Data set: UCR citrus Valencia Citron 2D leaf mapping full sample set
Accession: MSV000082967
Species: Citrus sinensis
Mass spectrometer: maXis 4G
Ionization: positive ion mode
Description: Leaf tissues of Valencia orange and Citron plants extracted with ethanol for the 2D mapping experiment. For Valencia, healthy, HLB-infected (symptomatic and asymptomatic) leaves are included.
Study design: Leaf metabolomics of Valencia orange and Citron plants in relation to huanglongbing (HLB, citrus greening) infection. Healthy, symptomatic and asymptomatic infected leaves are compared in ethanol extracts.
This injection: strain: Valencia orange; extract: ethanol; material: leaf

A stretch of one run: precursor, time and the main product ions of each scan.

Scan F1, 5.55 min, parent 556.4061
m/z:
233.1758, 514.5749, 117.0887, 175.1311, 115.0757, 269.1839, 388.9238, 297.9954, 241.0702, 234.1814, 371.1678, 421.5059, 349.2070, 491.9812
I(rel):
100, 64, 56, 53, 41, 41, 40, 39, 34, 31, 31, 31, 30, 30

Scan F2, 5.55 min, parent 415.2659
m/z:
415.2691, 129.9820, 269.0048, 301.9502, 179.1093, 194.9913, 359.0995, 274.1058, 370.8990, 244.1233, 332.7840
I(rel):
100, 12, 11, 10, 10, 9, 8, 7, 7, 6, 5

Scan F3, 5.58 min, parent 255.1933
m/z:
255.1943, 159.0017, 249.1510, 113.0994, 165.0428, 167.1454, 132.9808, 135.0793, 173.1094, 226.1001, 199.0003, 233.0184, 142.9996, 248.9954
I(rel):
100, 21, 16, 15, 12, 12, 11, 11, 11, 11, 10, 10, 10, 10

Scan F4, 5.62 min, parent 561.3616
m/z:
561.3604, 359.1115, 316.0939, 457.1528, 463.1029, 284.0359, 341.8936, 454.8596, 535.0021, 537.4511, 244.0227, 521.7996, 121.1008, 345.0866
I(rel):
100, 13, 11, 10, 10, 9, 8, 8, 8, 8, 8, 8, 7, 7

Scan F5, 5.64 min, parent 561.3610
m/z:
561.3610, 171.0568, 176.1334, 482.6987, 437.0773, 455.1509, 282.0107, 372.0505, 511.8855, 313.0418, 327.0628, 514.1948, 211.0761, 279.0462
I(rel):
100, 12, 11, 10, 10, 10, 9, 9, 9, 8, 8, 8, 7, 7

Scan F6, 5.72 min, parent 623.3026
m/z:
323.1458, 324.1444, 504.8038, 621.4142, 501.0214, 539.9987, 557.9227, 418.0494, 429.0372, 379.2582
I(rel):
100, 28, 10, 8, 6, 6, 5, 5, 4, 4

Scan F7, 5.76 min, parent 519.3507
m/z:
519.3474, 517.3372, 125.0622, 235.0571, 351.2248, 514.6849, 300.9510, 409.1396, 516.2118, 471.0970, 507.4886, 431.0587, 305.2379, 140.0601
I(rel):
100, 13, 3, 3, 2, 2, 2, 2, 2, 2, 2, 2, 2, 2

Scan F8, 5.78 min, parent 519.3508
m/z:
519.3484, 517.3256, 498.4889, 288.2296, 313.0725, 399.1637, 473.3080, 299.1501, 272.8892, 284.9820, 403.9716, 235.1798, 398.1160, 481.9518
I(rel):
100, 12, 3, 3, 3, 3, 3, 3, 3, 3, 3, 2, 2, 2

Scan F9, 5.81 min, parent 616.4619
m/z:
175.1319, 616.4707, 426.3146, 599.4470, 385.1400, 513.2560, 400.1230, 87.0427, 534.0143, 233.1679, 435.2751, 339.1628, 272.8783, 603.4026
I(rel):
100, 71, 58, 54, 42, 41, 39, 37, 33, 32, 32, 29, 28, 26

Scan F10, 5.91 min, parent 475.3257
m/z:
475.3269, 199.1340, 362.9851, 236.9461, 353.1381, 316.0570, 127.0152, 313.2749, 473.3082, 281.9852, 329.0934, 205.1005, 333.9194, 373.1292
I(rel):
100, 12, 10, 10, 9, 9, 8, 8, 8, 6, 6, 6, 6, 6

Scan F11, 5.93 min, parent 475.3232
m/z:
475.3241, 174.0804, 275.2053, 277.0207, 285.1123, 323.1363, 173.0738, 395.0918, 209.0499, 233.1056, 371.0889, 148.9931, 469.1719, 473.3106
I(rel):
100, 8, 8, 6, 6, 6, 6, 6, 5, 5, 5, 5, 5, 5

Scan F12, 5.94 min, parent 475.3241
m/z:
475.3258, 343.9901, 351.2575, 299.1241, 473.3136, 169.0173, 356.9445, 79.0585, 229.1431, 451.1912, 226.0804
I(rel):
100, 6, 6, 6, 5, 4, 4, 4, 4, 3, 3

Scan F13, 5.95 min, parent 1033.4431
m/z:
1033.4486, 480.9054, 905.3858, 156.0700, 173.0839, 888.3925, 775.0677, 842.8427, 189.0503, 735.0261, 789.0347, 867.3679, 817.3403, 333.0877
I(rel):
100, 8, 7, 7, 7, 6, 6, 6, 6, 6, 6, 5, 5, 5

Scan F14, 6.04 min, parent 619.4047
m/z:
619.4028, 617.3863, 585.0715, 321.9219, 214.0408, 409.2853, 191.1574, 554.0114, 227.9278, 506.3174, 617.3422, 462.9313, 599.0765, 486.8939
I(rel):
100, 32, 8, 8, 7, 7, 7, 6, 6, 6, 6, 6, 6, 6

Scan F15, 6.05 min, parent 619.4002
m/z:
619.4004, 616.2709, 616.7728, 617.3851, 617.2376, 437.0752, 439.0638, 548.1470, 184.0500, 342.8622, 365.1304, 391.0913, 465.1209, 176.1389
I(rel):
100, 20, 11, 8, 5, 3, 3, 2, 2, 2, 2, 2, 2, 2

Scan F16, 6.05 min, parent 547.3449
m/z:
547.3486, 545.3670, 153.0261, 411.9540, 410.1069, 271.0539, 450.1250, 136.0812, 429.2876, 544.0859, 171.0914, 206.0549, 545.0197, 147.0796
I(rel):
100, 20, 8, 8, 7, 6, 6, 6, 6, 6, 6, 6, 6, 5

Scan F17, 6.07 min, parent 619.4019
m/z:
619.4036, 616.2689, 617.3793, 617.2744, 616.7670, 316.6632, 433.9152, 510.5217, 466.6815, 617.6968, 235.0598, 406.2890, 487.3186, 571.9756
I(rel):
100, 12, 8, 4, 3, 2, 2, 2, 2, 2, 2, 1, 1, 1

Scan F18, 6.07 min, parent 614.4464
m/z:
117.0870, 457.9749, 612.4341, 246.9214, 323.0400, 299.9396, 234.1790, 288.1530, 266.9987, 317.0970, 369.8895, 175.1381, 449.2946, 291.2218
I(rel):
100, 47, 47, 45, 40, 39, 37, 37, 35, 35, 34, 32, 32, 31

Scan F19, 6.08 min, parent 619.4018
m/z:
619.4030, 617.3820, 526.0088, 226.0298, 309.2298, 538.8621, 616.4570, 123.0493, 219.1171, 385.0055, 349.2661, 176.1332, 499.2989, 592.6020
I(rel):
100, 7, 2, 2, 1, 1, 1, 1, 1, 1, 1, 1, 1, 1

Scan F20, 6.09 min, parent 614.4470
m/z:
117.0903, 175.1270, 251.0836, 521.0225, 585.6348, 335.2505, 452.7057, 374.9733, 99.9865, 403.1689, 351.1654, 408.3012, 513.5975, 543.0996
I(rel):
100, 100, 71, 67, 58, 49, 49, 47, 44, 42, 40, 40, 40, 40

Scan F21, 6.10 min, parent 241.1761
m/z:
81.0296, 139.0686, 142.0597, 183.1378, 168.1074, 153.0890, 223.0925, 139.0302, 82.0312, 123.0775, 225.0169, 162.9977, 187.0199, 226.0064
I(rel):
100, 23, 18, 15, 11, 10, 7, 6, 5, 5, 5, 5, 5, 5

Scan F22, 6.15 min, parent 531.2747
m/z:
119.0837, 531.2744, 120.0862, 135.0786, 263.1265, 111.0429, 397.2017, 107.0846, 133.0622
I(rel):
100, 18, 17, 10, 9, 6, 5, 4, 4

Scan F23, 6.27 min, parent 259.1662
m/z:
259.1681, 224.0282, 181.1142, 99.0366, 183.0616, 189.0740, 229.0813, 131.9767, 160.0753, 212.1232, 175.0479, 206.0793, 107.0775, 239.9592
I(rel):
100, 16, 12, 12, 12, 11, 11, 10, 10, 10, 9, 9, 9, 9

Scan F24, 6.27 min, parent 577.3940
m/z:
577.3903, 131.0128, 167.9393, 265.8829, 349.2572, 519.3668, 575.4161, 319.9221, 441.2732, 234.9326, 262.0787, 142.0446, 575.2206, 270.9184
I(rel):
100, 9, 9, 9, 8, 8, 8, 7, 7, 7, 7, 6, 6, 6

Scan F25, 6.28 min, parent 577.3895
m/z:
577.3917, 575.3670, 177.0504, 346.2258, 325.8882, 558.9604, 183.1271, 360.9704, 574.4406, 265.1467, 444.1705, 118.0930, 173.0778, 369.1955
I(rel):
100, 11, 4, 4, 4, 4, 3, 3, 3, 3, 3, 3, 3, 3

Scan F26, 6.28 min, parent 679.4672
m/z:
679.4600, 437.1871, 323.1558, 590.0010, 317.2434, 677.3616, 448.5462, 413.1749, 160.9928, 572.0767, 95.0055, 203.0629, 461.9460, 672.7574
I(rel):
100, 6, 5, 5, 5, 4, 4, 4, 3, 3, 3, 3, 3, 3

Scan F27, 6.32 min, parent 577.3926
m/z:
577.3929, 575.3727, 575.3320, 457.8351, 326.9969, 548.1112, 116.1026, 381.0456, 575.4551, 327.9429, 429.2673, 474.9528, 339.8782, 541.3514
I(rel):
100, 18, 7, 5, 5, 5, 4, 4, 4, 4, 4, 4, 3, 3

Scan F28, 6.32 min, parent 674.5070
m/z:
117.0887, 175.1364, 674.5020, 302.9917, 609.1815, 614.9312, 233.1706, 146.9030, 225.1394, 378.2229, 551.4900, 315.2148, 657.4870, 665.1799
I(rel):
100, 76, 33, 30, 27, 23, 22, 22, 21, 21, 20, 19, 19, 19

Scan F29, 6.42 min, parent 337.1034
m/z:
337.1049, 145.0977, 245.9116, 162.0070, 202.9973, 318.1978, 236.0867, 304.9347, 315.1958, 261.1834, 279.1966, 196.0756, 212.9300, 303.1263
I(rel):
100, 13, 12, 11, 11, 11, 11, 10, 10, 10, 10, 9, 9, 9

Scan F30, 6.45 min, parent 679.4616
m/z:
679.4611, 249.9766, 471.1994, 394.9770, 301.1110, 229.0527, 107.0786, 551.7419, 677.3876, 163.9160, 167.9727, 347.1620, 412.0281, 534.4341
I(rel):
100, 14, 12, 11, 11, 11, 9, 8, 8, 8, 7, 7, 7, 7
